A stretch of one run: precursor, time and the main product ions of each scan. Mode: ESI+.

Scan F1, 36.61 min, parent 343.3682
312.2976 (100)
259.2043 (23)
299.3143 (10)
240.2358 (8)
167.0812 (8)
222.1994 (7)
173.1021 (6)
125.0978 (6)
93.0726 (6)
196.0402 (5)

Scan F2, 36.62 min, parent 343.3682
243.2683 (100)
313.2049 (88)
217.2298 (54)
283.1369 (52)
285.2954 (42)
241.3016 (39)
221.2687 (37)
203.2148 (27)
326.3868 (27)
199.1948 (27)

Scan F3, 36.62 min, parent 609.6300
355.0695 (100)
285.0094 (50)
221.0841 (29)
299.0614 (23)
239.0942 (22)
149.0449 (21)
281.0502 (16)
553.3062 (14)
479.2306 (12)
418.9938 (12)

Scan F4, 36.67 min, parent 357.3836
267.3279 (100)
311.3145 (93)
313.9775 (84)
338.6587 (66)
151.0936 (66)
299.6795 (61)
133.1611 (46)
302.9206 (41)
229.2196 (38)
309.7517 (38)

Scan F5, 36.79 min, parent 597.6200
579.5093 (100)
505.4343 (36)
489.4476 (35)
487.4678 (23)
300.3687 (21)
251.1846 (10)
475.5031 (9)
341.2093 (9)
255.3146 (7)
383.3925 (6)

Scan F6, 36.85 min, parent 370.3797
195.0358 (100)
116.9679 (32)
353.3611 (8)
268.9495 (7)
310.9969 (5)
95.0855 (4)
118.9835 (3)
329.0064 (3)
285.0095 (2)
109.1012 (2)

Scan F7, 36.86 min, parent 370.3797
355.2519 (100)
259.3001 (33)
329.1963 (32)
195.1661 (11)
311.1460 (7)
355.9994 (6)
295.1842 (5)
330.1656 (5)
287.3392 (4)
147.1248 (4)

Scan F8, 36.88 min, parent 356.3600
339.3722 (100)
104.1338 (27)
269.1752 (16)
314.3653 (13)
268.1381 (12)
301.1404 (10)
298.3451 (8)
299.3095 (7)
253.2806 (6)
213.2571 (6)

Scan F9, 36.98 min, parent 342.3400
311.2945 (100)
342.3388 (34)
298.3110 (4)
313.3281 (2)
95.0856 (2)
109.1012 (1)
97.1012 (1)
324.3289 (1)
312.3277 (1)
324.3603 (1)

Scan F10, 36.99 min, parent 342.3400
324.4023 (100)
312.2864 (48)
325.3071 (46)
282.3224 (18)
76.0832 (18)
283.3114 (15)
268.3372 (11)
267.3074 (7)
266.3284 (6)
299.1003 (5)

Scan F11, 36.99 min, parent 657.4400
109.1014 (100)
289.0819 (60)
95.0857 (56)
121.1011 (55)
106.9161 (52)
349.9232 (52)
292.9666 (48)
146.1895 (46)
448.7487 (45)
173.9137 (42)

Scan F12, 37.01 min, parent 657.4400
639.8812 (100)
537.7053 (77)
599.6301 (51)
640.8000 (45)
612.6471 (28)
597.4388 (27)
598.5366 (24)
621.6736 (24)
572.4962 (23)
639.0021 (21)

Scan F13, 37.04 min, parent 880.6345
227.2003 (100)
283.2631 (11)
171.1378 (11)
111.0440 (3)

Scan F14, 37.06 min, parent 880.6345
227.2172 (100)
283.3359 (20)
863.7968 (14)
227.9519 (9)
862.9194 (5)
795.7585 (2)
793.6591 (2)
425.4651 (1)
681.5388 (1)
359.2831 (1)

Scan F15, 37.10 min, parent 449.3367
432.6546 (100)
393.4130 (81)
349.4164 (55)
419.7264 (38)
407.4524 (36)
361.4485 (34)
179.1624 (33)
404.4362 (29)
390.6998 (26)
321.1802 (25)

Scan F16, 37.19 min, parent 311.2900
275.3467 (100)
213.2640 (60)
294.2916 (43)
269.3383 (19)
109.1367 (17)
149.1470 (14)
181.0457 (12)
139.1313 (9)
97.0994 (9)
170.1042 (8)

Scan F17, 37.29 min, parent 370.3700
352.3572 (100)
195.0358 (48)
118.0498 (11)
340.3563 (9)
116.9675 (8)
102.0913 (4)
328.0816 (4)
329.0073 (3)
97.1013 (3)
95.0848 (3)

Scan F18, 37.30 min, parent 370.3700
353.3545 (100)
335.4171 (88)
329.0995 (44)
195.0902 (25)
328.4091 (19)
340.4007 (18)
310.3734 (15)
325.3984 (11)
324.3958 (11)
123.1527 (10)

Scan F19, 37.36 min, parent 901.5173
641.7104 (100)
575.6863 (81)
716.9066 (77)
883.8015 (61)
816.6143 (42)
841.5803 (29)
882.9012 (22)
782.9874 (21)
781.9941 (16)
810.9591 (15)

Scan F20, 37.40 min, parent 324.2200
279.3494 (100)
242.3041 (55)
264.3189 (29)
280.0916 (11)
240.8941 (9)
240.2766 (6)
242.9759 (6)
294.3599 (6)
109.0945 (5)
223.0183 (5)

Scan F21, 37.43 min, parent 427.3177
409.4904 (100)
327.3739 (90)
315.2958 (31)
287.3391 (25)
185.2383 (12)
357.3885 (12)
129.1333 (11)
203.2563 (9)
297.1601 (7)
201.2284 (7)

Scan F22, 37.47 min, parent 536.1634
299.0615 (100)
281.0508 (51)
149.0447 (48)
415.0361 (41)
344.9759 (21)
167.0553 (18)
359.0281 (14)
221.0840 (10)
223.0633 (10)
341.0179 (6)

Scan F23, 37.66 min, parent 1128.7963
1112.1503 (100)
227.2721 (56)
1111.4285 (25)
359.4169 (12)
885.8702 (10)
575.5587 (7)
287.2282 (6)
1110.3755 (5)
585.6915 (5)
663.7799 (5)

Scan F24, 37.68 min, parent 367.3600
191.2358 (100)
137.1612 (99)
123.1424 (92)
111.1409 (72)
311.3171 (71)
205.2534 (66)
125.1460 (65)
149.1554 (64)
109.1216 (57)
163.2059 (57)

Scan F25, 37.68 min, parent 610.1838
355.0697 (100)
285.0094 (28)
221.0840 (24)
299.0616 (22)
239.0945 (16)
149.0448 (15)
281.0509 (12)
415.0360 (10)
400.9846 (9)
418.9954 (9)

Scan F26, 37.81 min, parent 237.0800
195.0360 (100)
116.9681 (51)
237.0832 (13)
134.9786 (8)
152.9890 (2)

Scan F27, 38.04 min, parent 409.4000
151.1788 (100)
165.1774 (99)
193.2134 (60)
349.4301 (52)
109.1383 (51)
392.4503 (46)
207.2402 (46)
137.1631 (44)
293.3316 (40)
353.3971 (31)

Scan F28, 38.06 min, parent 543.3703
525.6481 (100)
487.4625 (70)
526.5114 (53)
524.6435 (33)
498.4805 (31)
483.2328 (31)
485.3346 (20)
507.7006 (17)
480.7029 (15)
497.5581 (12)

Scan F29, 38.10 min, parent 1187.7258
1170.0326 (100)
1101.3906 (46)
896.8458 (42)
1143.7465 (42)
1102.9717 (35)
1113.8085 (24)
905.8877 (24)
1041.0269 (22)
819.3696 (21)
334.4077 (17)

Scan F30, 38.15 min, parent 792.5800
227.2665 (100)
775.8217 (35)
227.9297 (14)
775.1014 (12)
487.5265 (4)
607.8322 (3)
733.6969 (2)
593.5280 (1)
774.0967 (1)

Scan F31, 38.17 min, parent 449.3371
432.4397 (100)
123.1671 (92)
433.2632 (73)
379.3954 (52)
348.6876 (49)
365.0276 (49)
363.9081 (44)
151.1864 (38)
430.6578 (38)
333.2495 (33)

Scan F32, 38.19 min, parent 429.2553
429.2550 (100)
373.1926 (96)
317.1300 (33)
98.9842 (19)
359.0286 (12)
411.3628 (7)
149.0448 (7)
341.0186 (5)
109.1012 (3)
95.0857 (3)

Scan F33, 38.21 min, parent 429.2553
373.3269 (100)
341.1725 (48)
319.0854 (25)
303.2695 (18)
374.4070 (5)
355.3952 (4)
359.3870 (3)
209.0135 (3)
410.7035 (3)
401.3544 (2)

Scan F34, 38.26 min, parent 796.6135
227.2434 (100)
227.8671 (11)
779.8514 (5)
359.3630 (5)
271.3094 (3)
778.7021 (2)
737.7750 (2)
762.6921 (2)
403.4786 (1)

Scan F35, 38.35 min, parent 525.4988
507.4835 (100)
508.4604 (43)
469.5633 (22)
467.5010 (20)
255.0069 (20)
509.3002 (19)
479.4124 (17)
465.5490 (17)
489.5159 (16)
462.9160 (15)

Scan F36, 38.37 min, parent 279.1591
205.1051 (100)
149.1265 (14)
205.8180 (10)
261.3293 (3)

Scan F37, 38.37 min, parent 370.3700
352.3577 (100)
195.0357 (85)
310.3465 (39)
116.9679 (13)
340.3569 (12)
296.3304 (12)
329.0081 (5)
310.9945 (5)
353.0418 (5)
159.0144 (4)

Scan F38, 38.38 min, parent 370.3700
353.3678 (100)
329.1725 (75)
195.2378 (28)
328.3686 (13)
295.2477 (13)
267.3208 (9)
198.2179 (8)
307.3590 (8)
161.1603 (7)
353.9987 (7)

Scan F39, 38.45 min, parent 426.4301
409.4326 (100)
370.3776 (35)
366.3912 (35)
380.6665 (14)
183.2300 (13)
211.2341 (10)
367.3727 (10)
394.3562 (9)
301.1922 (6)
369.3525 (6)

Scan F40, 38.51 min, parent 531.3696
513.5820 (100)
512.6591 (36)
475.5061 (32)
471.5167 (20)
221.2351 (19)
473.5272 (17)
514.5980 (13)
486.4900 (11)
485.5517 (10)
474.5314 (10)

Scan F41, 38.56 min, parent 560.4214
417.2542 (100)
361.1924 (77)
459.2659 (67)
473.3158 (44)
515.3287 (38)
542.3823 (28)
442.2562 (21)
222.1463 (20)
486.3212 (19)
403.2040 (16)

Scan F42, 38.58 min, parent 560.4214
473.4433 (100)
515.4660 (51)
542.5862 (41)
541.5870 (27)
543.5461 (19)
442.4801 (12)
504.5136 (11)
441.4331 (11)
503.5512 (11)
500.3543 (7)

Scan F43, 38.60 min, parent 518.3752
417.2552 (100)
361.1926 (66)
473.3177 (52)
305.1311 (2)

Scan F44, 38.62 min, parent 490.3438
473.5372 (100)
434.5010 (21)
481.8447 (15)
474.5278 (14)
363.3299 (13)
441.2237 (10)
413.4701 (10)
431.4189 (10)
337.2045 (9)
379.6510 (9)

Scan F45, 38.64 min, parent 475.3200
363.1987 (100)
362.1956 (64)
419.2610 (56)
418.2574 (16)
306.1330 (8)
361.1928 (8)
307.1339 (7)
175.9583 (3)
202.9825 (3)
298.9999 (3)

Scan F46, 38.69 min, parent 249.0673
132.1289 (100)
150.9489 (9)
175.2216 (7)
190.2437 (6)
132.9452 (6)
179.2273 (6)
152.1595 (5)
189.2034 (5)
214.1364 (4)
176.2190 (4)

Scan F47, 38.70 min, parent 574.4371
474.5412 (100)
473.4368 (69)
475.5237 (54)
517.5425 (40)
556.6289 (40)
555.6992 (26)
516.6251 (25)
557.5920 (22)
518.5969 (21)
529.6255 (16)

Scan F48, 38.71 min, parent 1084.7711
255.2775 (100)
227.2301 (44)
1067.9775 (29)
256.1700 (4)
359.4385 (4)
299.3704 (3)
227.9663 (3)
387.4770 (2)
559.6174 (2)
515.5504 (2)

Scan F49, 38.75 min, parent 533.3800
474.5453 (100)
515.6888 (48)
516.6647 (6)
514.7751 (5)
476.6785 (3)
491.4433 (3)
490.7532 (3)
501.7133 (2)
432.8179 (2)
295.3539 (2)

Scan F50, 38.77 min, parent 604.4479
132.1638 (100)
586.6418 (26)
473.4929 (20)
492.6579 (19)
587.6451 (18)
519.4949 (9)
544.7391 (9)
545.6110 (8)
569.5449 (5)
528.3872 (5)

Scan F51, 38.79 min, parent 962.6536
841.7405 (100)
944.9436 (99)
945.9413 (94)
875.8163 (80)
699.6801 (69)
927.7786 (64)
877.6750 (62)
944.1993 (62)
918.3156 (59)
933.0930 (51)

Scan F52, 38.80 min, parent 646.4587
174.1258 (100)
628.6483 (67)
156.1519 (37)
629.5463 (21)
548.7076 (9)
627.6749 (5)
601.7327 (5)
588.5825 (5)
586.5645 (4)
541.6314 (3)

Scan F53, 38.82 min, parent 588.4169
570.7039 (100)
473.4547 (87)
530.5591 (76)
528.0820 (56)
571.5798 (53)
570.0565 (33)
529.4268 (28)
543.6201 (23)
553.5818 (20)
531.4920 (17)

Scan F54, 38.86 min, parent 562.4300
544.6237 (100)
467.2370 (70)
475.4855 (62)
474.5052 (41)
543.5460 (37)
545.4943 (24)
473.5412 (23)
502.5826 (21)
518.4141 (14)
503.5714 (13)

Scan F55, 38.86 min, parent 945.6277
361.1919 (100)
417.2548 (87)
473.3173 (24)
305.1280 (6)
249.0698 (2)
927.2399 (2)
849.6525 (2)
582.2687 (1)
422.4239 (1)
141.8692 (1)

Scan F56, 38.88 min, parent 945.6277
473.4037 (100)
417.3502 (31)
361.2646 (24)
474.1728 (4)
305.1790 (2)

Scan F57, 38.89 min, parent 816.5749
631.7866 (100)
798.7726 (78)
702.7396 (27)
782.8416 (15)
184.1430 (9)
799.8496 (9)
390.4267 (7)
757.6605 (6)
675.7159 (5)
780.6790 (5)

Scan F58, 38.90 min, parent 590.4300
573.6066 (100)
280.2470 (56)
572.6957 (38)
530.1707 (13)
571.9033 (11)
574.3142 (8)
505.5449 (6)
474.7101 (6)
532.6367 (5)
530.8344 (5)

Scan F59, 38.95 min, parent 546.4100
473.5037 (100)
529.5316 (53)
528.6572 (33)
474.4633 (21)
527.7986 (14)
489.6513 (11)
486.3969 (7)
490.5173 (6)
511.4491 (6)
510.6868 (5)

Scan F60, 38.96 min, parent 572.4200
100.1122 (100)
417.2552 (19)
361.1926 (17)
473.3179 (7)
514.3446 (2)

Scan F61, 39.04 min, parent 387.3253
201.1835 (100)
201.7845 (14)
219.1908 (9)
173.2067 (7)
331.4026 (2)
327.2999 (2)
149.1622 (1)
275.7483 (1)
203.1303 (1)

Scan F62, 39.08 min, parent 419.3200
363.3184 (100)
275.1573 (100)
127.1354 (78)
293.2379 (68)
401.4839 (52)
167.0946 (29)
149.0352 (27)
362.3963 (27)
361.3632 (8)
402.4473 (7)

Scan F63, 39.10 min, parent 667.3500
195.0754 (100)
649.7770 (23)
582.4937 (19)
569.6600 (16)
658.7698 (12)
607.6954 (11)
648.8524 (11)
609.6461 (9)
608.9135 (7)
542.6930 (6)

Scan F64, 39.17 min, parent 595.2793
578.4521 (100)
577.7197 (40)
239.2914 (33)
322.1730 (25)
576.6672 (10)
539.5409 (4)
537.5016 (4)
510.5890 (3)
549.7808 (3)
535.5695 (3)

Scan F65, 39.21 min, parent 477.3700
421.4354 (100)
441.6934 (78)
458.8580 (69)
151.1921 (33)
391.8159 (28)
191.1296 (27)
461.3432 (27)
165.1334 (26)
207.2620 (25)
415.6783 (24)

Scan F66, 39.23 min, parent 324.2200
306.3283 (100)
279.2778 (92)
307.3735 (41)
268.3315 (24)
264.2859 (24)
225.2722 (14)
280.1571 (13)
296.3174 (12)
123.1315 (11)
139.1738 (10)

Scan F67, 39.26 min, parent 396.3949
338.3144 (100)
267.1348 (91)
298.3221 (75)
293.9773 (65)
354.7771 (53)
97.0227 (48)
365.7286 (47)
123.1560 (44)
309.3522 (39)
311.3589 (33)

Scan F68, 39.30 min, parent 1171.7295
1086.8549 (100)
908.7786 (95)
1111.3110 (71)
895.6361 (66)
1154.6721 (62)
1129.3804 (60)
900.7262 (58)
933.4004 (57)
851.7212 (53)
843.3765 (53)

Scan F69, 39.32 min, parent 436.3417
376.2878 (100)
394.2988 (61)
154.1217 (6)
123.1167 (5)
138.0913 (5)
98.9752 (4)
308.2976 (4)
418.3994 (4)
98.9842 (4)
418.3817 (4)

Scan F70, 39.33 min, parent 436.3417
391.3286 (100)
418.4838 (28)
376.4321 (25)
419.4198 (18)
377.3890 (4)
380.4453 (3)
324.3375 (3)
378.4511 (3)
392.3095 (3)
325.1722 (3)

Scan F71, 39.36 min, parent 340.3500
322.5038 (100)
323.5195 (65)
304.4926 (51)
305.4851 (38)
255.3978 (4)
282.4353 (4)
227.3865 (4)
303.5430 (4)
321.5737 (4)
199.3418 (4)

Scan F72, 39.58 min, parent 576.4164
558.6265 (100)
557.6194 (62)
559.4959 (43)
489.5455 (35)
531.5895 (32)
518.6576 (19)
540.4066 (19)
519.8227 (17)
476.4670 (17)
513.5859 (16)

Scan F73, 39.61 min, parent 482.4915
435.6843 (100)
169.2098 (96)
436.9948 (78)
447.4495 (48)
446.4170 (43)
438.4423 (33)
419.6857 (33)
283.0857 (32)
394.4721 (26)
398.2918 (17)

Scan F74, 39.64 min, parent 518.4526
406.4774 (100)
473.5105 (27)
501.5379 (6)
251.2996 (5)
407.3126 (3)
500.5702 (2)
291.2717 (2)

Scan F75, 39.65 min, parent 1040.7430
255.2754 (100)
227.2618 (55)
1023.9274 (20)
387.4121 (4)
1022.9237 (4)
256.2010 (3)
559.5508 (3)
515.5738 (2)
359.3784 (2)
531.6082 (2)

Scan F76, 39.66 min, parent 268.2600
250.3154 (100)
252.1739 (35)
232.1886 (24)
234.1451 (23)
226.2423 (20)
135.1295 (19)
193.1622 (16)
121.0743 (12)
179.2099 (8)
127.0613 (7)

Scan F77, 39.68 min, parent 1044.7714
255.2663 (100)
227.2455 (61)
1028.0815 (16)
387.3864 (8)
299.3402 (5)
359.3602 (5)
271.2954 (4)
256.2142 (4)
1026.9481 (4)
228.1714 (2)

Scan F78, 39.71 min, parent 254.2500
196.2220 (100)
238.0128 (25)
212.2373 (10)
135.0400 (7)
220.0605 (6)
168.2170 (6)
184.2249 (6)
151.1075 (5)
121.1265 (5)
213.1705 (5)

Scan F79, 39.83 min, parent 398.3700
368.6594 (100)
352.7695 (33)
298.8950 (30)
356.3717 (15)
390.1125 (13)
103.0943 (10)
233.2577 (9)
309.9560 (8)
396.6969 (8)
355.2755 (8)

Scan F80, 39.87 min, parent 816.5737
798.7921 (100)
631.7657 (64)
782.7906 (33)
780.7382 (13)
799.7963 (10)
184.0947 (8)
662.7117 (7)
702.6204 (5)
758.6649 (4)
675.7535 (4)

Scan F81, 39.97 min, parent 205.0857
149.0616 (100)
163.1300 (29)
187.2421 (22)
109.1237 (16)
188.1894 (12)
137.0509 (8)
164.0779 (7)
121.1585 (7)
162.1826 (6)
104.0914 (5)

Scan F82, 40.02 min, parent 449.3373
432.3836 (100)
405.4665 (44)
393.4796 (41)
323.3582 (34)
363.6781 (32)
390.8620 (29)
329.3913 (28)
305.3492 (26)
407.4351 (26)
352.6687 (24)

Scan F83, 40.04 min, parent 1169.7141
878.8202 (100)
842.4193 (93)
1153.2189 (92)
1125.7351 (75)
1084.6660 (73)
1126.9897 (72)
1098.1738 (60)
1082.9108 (58)
1131.5840 (57)
1054.0714 (54)

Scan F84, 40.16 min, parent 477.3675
460.4772 (100)
421.5001 (47)
441.7488 (24)
151.1905 (24)
458.7917 (21)
431.6747 (21)
416.6577 (15)
420.5066 (15)
365.4429 (13)
434.8234 (12)

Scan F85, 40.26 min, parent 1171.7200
1163.3943 (100)
1071.9802 (98)
1002.0508 (93)
345.2943 (90)
1069.1428 (85)
1127.6904 (76)
898.5371 (70)
941.3711 (68)
929.3075 (66)
343.1268 (65)

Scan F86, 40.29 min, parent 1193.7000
902.6072 (100)
901.6051 (41)
900.6004 (14)
1149.7150 (9)
1193.7046 (7)
1175.6934 (3)
740.5540 (2)
739.5542 (2)
476.1378 (2)

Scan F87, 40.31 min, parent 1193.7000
902.8462 (100)
901.8599 (42)
900.8553 (16)
1175.9819 (4)
903.8020 (2)
1150.0372 (2)

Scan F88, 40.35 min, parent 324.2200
279.2494 (100)
137.0813 (16)
95.1266 (15)
239.2097 (15)
153.1129 (12)
280.2538 (11)
223.8789 (7)
227.0145 (7)
318.0195 (6)
251.2722 (6)

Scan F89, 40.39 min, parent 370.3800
329.1245 (100)
353.3336 (80)
195.1194 (33)
340.3594 (24)
295.1115 (23)
311.1799 (20)
328.2767 (9)
341.7977 (8)
248.1871 (7)
269.2106 (6)

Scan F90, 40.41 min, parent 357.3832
340.3248 (100)
283.2861 (100)
115.0837 (72)
297.3301 (64)
133.0952 (55)
267.3017 (43)
322.3891 (40)
315.3440 (38)
241.2896 (33)
244.7435 (30)

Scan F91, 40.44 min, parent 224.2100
152.1859 (100)
124.1588 (78)
138.1570 (67)
167.1798 (48)
153.1853 (8)
125.1677 (8)
141.1465 (5)
165.2139 (4)
168.1395 (3)
166.1381 (3)

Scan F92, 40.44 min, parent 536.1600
299.0615 (100)
281.0508 (54)
415.0361 (51)
264.2683 (38)
149.0447 (38)
359.0282 (17)
167.0553 (15)
344.9762 (14)
282.2788 (12)
252.2683 (11)

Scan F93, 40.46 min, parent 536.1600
519.0635 (100)
503.2757 (23)
281.1643 (14)
506.6597 (8)
519.8431 (6)
517.7449 (6)
521.7780 (1)
476.8792 (1)
491.6785 (1)
475.8888 (1)

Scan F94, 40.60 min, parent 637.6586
581.4354 (100)
619.5947 (59)
620.6013 (36)
628.9620 (34)
430.3577 (20)
577.5842 (17)
592.9377 (15)
629.6844 (14)
431.3402 (13)
579.5282 (13)

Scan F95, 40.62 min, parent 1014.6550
528.6769 (100)
852.8042 (56)
690.8123 (24)
996.8167 (12)
510.7532 (12)
997.9219 (8)
690.1368 (4)
971.8457 (2)
890.9568 (2)
815.7430 (2)

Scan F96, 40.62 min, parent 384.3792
384.3835 (100)
323.3306 (59)
338.3776 (17)
103.0753 (11)
366.3723 (2)
254.2846 (2)
356.3527 (2)
109.1009 (2)
298.3109 (2)
354.3724 (1)

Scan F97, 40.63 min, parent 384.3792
103.1172 (100)
175.1024 (77)
357.3532 (19)
342.8462 (17)
368.2542 (16)
349.3376 (16)
298.7092 (15)
175.8432 (14)
350.3562 (12)
306.2239 (7)

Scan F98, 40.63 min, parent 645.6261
598.5115 (100)
533.3867 (70)
491.3875 (56)
542.4481 (43)
630.4890 (26)
490.3863 (25)
378.2618 (19)
486.3875 (19)
430.3253 (18)
532.3826 (16)

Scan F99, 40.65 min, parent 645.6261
334.4019 (100)
533.5737 (14)
598.7399 (8)
532.6605 (4)
627.7717 (4)
628.6050 (3)
630.7746 (3)
542.6280 (2)
587.7264 (2)
589.6249 (1)

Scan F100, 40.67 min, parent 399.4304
191.1951 (100)
300.3208 (98)
232.2515 (79)
365.4318 (66)
231.2898 (53)
337.3462 (43)
391.3147 (29)
341.4063 (27)
269.3070 (23)
273.3366 (22)

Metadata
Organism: Homo sapiens
Acquired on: LTQ Orbitrap Velos
Time: 0 h
Material: primary human airway epithelial cells
Method: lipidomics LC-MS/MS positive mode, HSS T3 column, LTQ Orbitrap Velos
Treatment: icMERS-CoV infection
Dataset: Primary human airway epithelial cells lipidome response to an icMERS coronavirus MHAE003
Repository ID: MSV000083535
